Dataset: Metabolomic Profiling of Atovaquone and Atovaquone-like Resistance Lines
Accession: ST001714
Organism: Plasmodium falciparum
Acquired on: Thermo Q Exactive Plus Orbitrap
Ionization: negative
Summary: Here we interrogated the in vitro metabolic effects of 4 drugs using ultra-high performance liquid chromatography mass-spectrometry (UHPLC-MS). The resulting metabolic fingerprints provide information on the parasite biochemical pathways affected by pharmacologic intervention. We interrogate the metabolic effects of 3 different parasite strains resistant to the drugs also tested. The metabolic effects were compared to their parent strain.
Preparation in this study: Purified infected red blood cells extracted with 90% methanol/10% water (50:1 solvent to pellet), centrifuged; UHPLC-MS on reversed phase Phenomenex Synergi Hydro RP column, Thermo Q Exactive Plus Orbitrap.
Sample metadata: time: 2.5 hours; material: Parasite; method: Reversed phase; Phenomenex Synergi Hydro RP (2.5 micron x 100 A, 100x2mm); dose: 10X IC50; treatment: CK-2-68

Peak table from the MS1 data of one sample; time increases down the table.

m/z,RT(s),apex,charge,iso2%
390.128,536,1.2e5,-,-
344.102,536,1.0e5,-,-
196.092,537,3.8e5,-,-
305.023,537,2.9e5,-,-
267.046,537,2.3e5,1,-
94.981,537,1.5e5,-,-
259.022,539,5.7e5,-,-
224.023,541,1.1e5,-,-
110.976,542,6.2e5,-,-
181.009,542,3.1e5,-,-
162.077,542,2.8e5,1,-
113.022,542,2.8e5,-,-
127.040,542,1.6e5,-,-
245.034,542,9.5e4,-,-
157.048,542,1.2e5,-,-
115.921,544,4.9e5,-,-
273.038,544,4.8e5,1,-
222.999,544,1.6e5,-,-
381.009,544,1.3e5,-,-
130.944,545,5.8e5,-,-
211.010,545,4.1e5,-,-
100.934,545,3.4e5,-,-
157.123,545,3.0e5,-,-
189.008,545,2.3e5,-,-
174.992,545,2.3e5,-,-
160.935,545,2.2e5,-,-
229.069,545,1.9e5,-,-
171.139,545,1.6e5,-,-
159.122,545,1.5e5,-,-
143.108,545,1.4e5,-,-
143.032,545,1.2e5,-,-
256.996,545,1.1e5,-,-
147.047,545,1.0e5,-,-
176.002,545,9.8e4,-,-
102.020,545,9.8e4,-,-
204.124,546,3.7e5,1,-
99.006,546,2.3e5,-,-
155.033,546,9.6e4,-,-
262.166,547,1.1e5,-,-
300.135,548,2.4e5,1,-
121.031,548,1.3e5,-,-
144.967,550,2.8e5,-,-
251.015,550,2.3e5,-,-
197.043,550,1.1e5,-,-
190.994,550,1.1e5,-,-
115.040,551,6.5e5,-,-
213.038,551,4.5e5,1,-
197.007,551,3.7e5,1,-
180.088,551,2.8e5,-,-
154.996,551,2.5e5,-,-
171.986,551,2.3e5,-,-
206.968,551,1.8e5,-,-
244.998,551,1.8e5,-,-
117.929,551,1.6e5,-,-
246.135,551,1.2e5,-,-
267.066,551,1.0e5,-,-
146.964,551,9.3e4,-,-
192.088,551,9.2e4,-,-
250.994,552,2.5e5,-,-
145.050,552,1.3e5,-,-
744.105,558,2.6e5,-,-
601.078,558,1.8e5,1,-
760.079,558,1.6e5,1,-
540.031,560,2.6e5,1,-
698.079,560,1.1e5,1,-
204.124,564,2.3e5,-,-
100.040,566,1.9e5,-,-
261.029,567,2.4e5,1,-
364.119,567,1.2e5,1,-
469.064,568,1.5e5,1,-
222.999,569,1.3e5,-,-
134.895,569,1.3e5,-,-
174.993,569,2.6e5,-,-
171.028,570,4.8e5,1,-
204.124,570,3.6e5,-,-
188.018,570,1.3e5,-,-
229.069,570,1.2e5,-,-
194.095,571,7.1e5,1,34
178.973,571,6.4e5,-,-
143.991,571,3.3e5,-,-
181.010,571,3.2e5,1,-
113.022,571,2.9e5,-,-
116.972,571,2.6e5,-,-
156.991,571,2.6e5,-,-
209.005,571,2.4e5,-,-
229.012,571,1.8e5,-,-
160.999,571,1.8e5,-,-
267.046,571,1.7e5,1,-
254.959,571,1.3e5,-,-
157.048,571,1.3e5,-,-
94.981,571,1.3e5,-,-
85.029,571,1.3e5,-,-
146.966,571,1.1e5,-,-
260.976,571,1.0e5,-,-
154.928,571,1.0e5,-,-
143.032,571,1.0e5,-,-
118.969,571,1.0e5,-,-
320.093,575,2.7e5,1,-
306.050,579,1.3e5,1,-
204.124,580,1.9e5,-,-
144.030,585,2.0e5,1,-
204.124,592,1.7e5,-,-
148.007,595,2.5e5,1,4
145.051,599,3.2e5,-,-
205.029,602,2.3e5,1,-
204.124,606,1.5e5,-,-
213.017,614,2.8e5,1,-
267.096,616,2.3e5,1,-
133.051,619,1.1e5,-,-
373.308,620,3.3e5,-,-
451.352,620,1.1e5,-,-
313.081,621,4.4e5,1,-
405.032,621,9.9e4,-,-
276.199,625,4.5e5,1,6
282.169,625,1.5e5,1,-
426.164,625,1.4e5,-,-
310.169,626,3.6e5,-,-
275.203,626,1.1e5,-,-
298.164,626,1.0e5,-,-
372.171,626,3.5e5,1,-
429.370,626,1.8e5,-,-
306.229,626,1.6e5,1,-
454.174,626,9.2e4,-,-
274.203,627,3.3e5,-,-
378.188,629,2.3e5,-,-
340.211,629,9.4e4,-,-
485.135,631,1.4e5,1,-
305.023,632,2.7e5,-,-
170.082,634,1.3e5,-,-
384.033,640,2.1e5,1,-
352.065,640,1.2e5,-,-
151.061,640,2.3e5,-,-
710.099,640,1.6e5,1,-
369.022,641,5.8e5,1,-
695.088,641,2.2e5,1,-
445.008,641,1.1e5,1,-
445.017,641,1.1e5,-,-
348.038,641,1.1e5,-,-
259.130,644,2.8e5,-,-
171.066,644,1.2e5,-,-
189.008,645,2.4e5,-,-
256.996,645,1.5e5,-,-
116.035,645,9.5e4,-,-
216.161,647,1.0e5,-,-
173.130,648,9.7e4,-,-
199.059,650,4.2e5,1,-
200.166,650,2.7e5,-,-
352.159,650,1.9e5,1,-
262.130,650,1.1e5,1,-
219.087,652,1.9e5,1,-
213.038,654,2.3e5,1,-
177.077,654,1.8e5,-,-
265.169,654,1.4e5,1,-
131.071,654,1.4e5,-,-
131.035,654,1.1e5,-,-
423.153,655,2.7e5,1,-
127.077,655,1.5e5,-,-
114.093,655,3.3e5,-,-
127.040,655,2.8e5,1,-
159.939,655,1.2e5,-,-
348.087,655,1.1e5,1,-
160.936,656,5.3e5,-,-
289.214,656,4.5e5,1,-
145.051,656,3.9e5,1,-
117.929,656,2.0e5,-,-
204.124,656,1.8e5,-,-
216.188,656,1.0e5,-,-
131.944,656,9.9e4,-,-
429.370,657,1.6e5,1,-
166.975,657,1.1e5,-,-
132.924,657,1.0e5,-,-
199.001,658,4.1e5,-,-
229.012,658,1.8e5,-,-
415.035,658,1.4e5,-,-
657.106,658,1.2e5,-,-
116.921,658,1.0e5,-,-
237.092,658,6.3e5,1,4
635.124,658,4.1e5,1,8
341.318,658,3.8e5,1,-
141.056,658,3.3e5,1,-
801.251,658,2.0e5,1,-
345.276,658,2.0e5,1,-
158.527,658,1.9e5,2,-
136.077,658,1.4e5,-,-
159.023,658,1.1e5,-,-
210.150,659,5.7e5,1,-
540.206,659,5.6e5,1,-
206.119,659,4.4e5,1,-
343.041,659,2.5e5,1,-
513.211,659,2.3e5,1,-
285.255,659,1.9e5,1,-
431.251,659,1.5e5,1,-
359.292,659,1.4e5,1,-
579.104,659,1.4e5,1,-
275.054,659,1.2e5,-,-
196.134,659,1.1e5,-,-
344.245,659,1.0e5,1,-
341.026,659,1.0e5,-,-
245.043,659,9.3e4,-,-
230.022,660,2.5e5,-,-
505.167,660,2.5e5,1,-
376.119,660,1.3e5,-,-
342.229,660,9.8e4,-,-
195.033,660,4.1e5,1,5
415.026,661,2.7e5,1,-
201.026,662,3.4e5,1,14
220.996,662,2.8e5,1,-
236.971,663,4.5e5,1,14
374.993,663,4.4e5,1,-
332.147,663,2.9e5,1,-
275.009,663,2.6e5,1,-
296.991,663,2.6e5,-,-
192.959,663,1.3e5,-,-
243.049,663,1.1e5,-,-
257.028,664,3.1e5,1,-
221.004,664,2.1e5,-,-
185.007,664,1.2e5,-,-
139.001,664,9.4e4,-,-
284.991,666,2.3e5,1,-
277.086,666,1.2e5,-,-
527.338,667,1.2e5,1,-
372.171,667,7.0e5,1,-
276.199,667,4.7e5,-,-
316.979,667,1.3e5,-,-
454.174,667,1.3e5,1,-
275.203,667,1.1e5,-,-
428.059,668,3.1e5,1,-
211.038,668,1.5e5,-,-
306.229,668,1.1e5,-,-
347.053,668,9.4e4,-,-
504.046,669,1.5e5,1,-
344.281,670,9.8e4,-,-
373.308,670,5.4e5,-,-
310.170,670,2.4e5,1,-
381.010,671,2.2e5,-,-
374.311,672,1.2e5,-,-
211.059,673,1.2e5,-,-
204.028,675,1.2e5,-,-
330.167,675,1.1e5,1,-
394.123,678,1.5e5,1,-
159.066,679,4.1e5,1,-
378.188,679,1.3e5,1,-
368.154,679,1.0e5,-,-
218.103,680,2.9e5,1,-
231.019,680,1.4e5,-,-
116.035,680,1.4e5,-,-
116.973,680,9.7e4,-,-
219.087,682,1.9e5,-,-
361.046,683,1.7e5,1,-
324.216,683,1.0e5,1,-
279.099,683,1.2e5,1,-
321.232,685,1.1e5,-,-
213.075,685,1.0e5,-,-
262.130,686,1.7e5,-,-
209.059,688,2.1e5,1,-
263.007,690,2.1e5,1,36
327.038,690,4.3e5,-,-
273.066,690,4.2e5,-,-
155.033,690,2.6e5,-,-
261.134,690,1.4e5,1,-
333.055,690,1.1e5,-,-
234.106,690,1.1e5,-,-
267.046,690,1.0e5,-,-
409.041,690,9.5e4,-,-
355.069,694,1.8e5,-,-
216.161,696,2.2e5,-,-
173.082,697,4.0e5,-,-
213.075,697,1.3e5,-,-
510.218,698,2.2e5,1,-
359.158,703,2.3e5,1,-
246.038,703,1.5e5,-,-
189.077,703,1.5e5,-,-
219.087,703,1.4e5,-,-
213.075,703,1.3e5,-,-
194.095,705,5.9e5,1,-
141.056,705,4.4e5,1,-
170.052,705,2.9e5,1,-
232.119,705,2.5e5,1,-
260.150,705,1.3e5,-,-
180.067,705,1.1e5,-,-
251.051,706,5.4e5,1,-
183.028,706,4.0e5,-,-
186.114,706,2.0e5,1,-
279.083,706,1.9e5,-,-
352.159,706,1.5e5,-,-
174.114,706,1.5e5,-,-
138.020,709,3.2e5,1,-
230.176,709,2.5e5,-,-
246.135,709,2.2e5,-,-
151.061,709,2.0e5,-,-
204.124,709,2.5e5,-,-
330.061,709,1.2e5,-,-
389.168,711,2.2e5,1,-
286.239,712,9.7e4,-,-
243.171,712,9.6e4,-,-
356.104,714,2.9e5,1,-
213.075,714,1.1e5,-,-
229.192,715,2.5e5,1,-
161.046,715,9.3e4,-,-
131.071,716,3.0e5,-,-
354.129,716,2.3e5,1,-
151.061,716,1.9e5,-,-
217.108,716,1.4e5,-,-
235.119,716,1.4e5,1,-
283.055,716,1.3e5,-,-
211.059,716,1.1e5,-,-
228.197,716,1.1e5,1,30
228.161,716,1.1e5,-,-
174.077,716,9.4e4,-,-
196.092,717,2.0e5,-,-
154.087,718,3.6e5,-,-
150.056,718,1.4e5,-,-
156.103,719,2.2e5,-,-
187.061,719,1.7e5,-,-
288.182,719,1.7e5,1,-
143.071,719,1.3e5,-,-
200.166,720,5.5e5,1,-
114.092,720,5.0e5,1,-
152.072,720,4.0e5,1,-
229.047,720,1.2e5,-,-
269.039,720,1.2e5,-,-
228.088,720,1.1e5,-,-
185.082,720,9.7e4,-,-
304.079,720,1.8e5,1,-
157.051,720,1.4e5,-,-
262.166,720,1.1e5,-,-
279.021,721,2.5e5,-,-
204.121,721,1.3e5,-,-
224.127,721,1.3e5,-,-
355.007,721,9.8e4,-,-
346.126,722,6.1e5,1,-
161.046,722,2.1e5,-,-
395.043,722,1.6e5,1,-
153.016,722,1.0e5,-,-
232.995,722,9.6e4,-,-
285.070,722,2.3e5,-,-
154.012,722,1.1e5,-,-
159.030,722,1.0e5,-,-
116.007,723,1.2e5,-,-
318.094,723,1.9e5,-,-
175.076,723,1.5e5,-,-
449.048,723,9.7e4,-,-
522.169,723,9.3e4,-,-
549.105,724,6.0e5,1,-
201.032,724,2.9e5,-,-
175.058,724,2.9e5,-,-
273.013,724,2.3e5,-,-
175.012,724,7.3e5,1,-
451.132,724,2.3e5,1,-
175.056,724,2.0e5,-,-
175.367,726,1.1e5,-,-
703.167,726,1.2e5,1,-
527.123,727,6.3e5,1,-
127.466,727,5.0e5,-,-
275.961,727,2.4e5,-,-
116.007,727,1.6e5,-,-
272.967,727,1.1e5,-,-
174.707,727,2.4e5,-,-
115.921,727,2.2e5,-,-
741.114,727,2.2e5,-,-
175.365,727,1.2e5,-,-
175.015,728,3.1e5,-,-
175.006,728,1.9e5,-,-
132.014,728,1.8e5,-,-
178.043,728,1.5e5,-,-
116.929,728,1.4e5,-,-
879.211,728,1.2e5,-,-
175.076,729,2.1e5,-,-
174.989,729,1.7e5,-,-
132.046,729,1.3e5,-,-
901.192,729,9.8e4,-,-
132.041,730,1.1e5,-,-
132.043,730,1.1e5,-,-
175.001,730,9.4e4,-,-
159.013,730,1.3e5,-,-
725.149,731,2.4e5,-,-
174.995,731,2.1e5,-,-
565.070,731,1.8e5,-,-
221.039,731,1.2e5,-,-
175.065,732,2.4e5,-,-
175.060,733,6.0e5,1,-
132.046,733,1.4e5,-,-
132.015,733,1.2e5,-,-
175.013,734,4.9e5,1,-
747.131,734,1.2e5,-,-
437.116,734,1.1e5,-,-
333.026,734,1.1e5,-,-
273.004,735,7.5e5,-,-
261.073,735,5.3e5,1,-
197.018,735,5.3e5,1,-
147.030,735,5.2e5,-,-
115.921,735,3.1e5,-,-
571.087,735,2.4e5,-,-
285.071,735,2.2e5,1,-
141.056,735,1.8e5,-,-
389.027,735,1.7e5,-,-
157.051,735,1.4e5,-,-
243.062,735,1.0e5,-,-
116.929,735,3.2e5,-,-
130.944,735,2.7e5,-,-
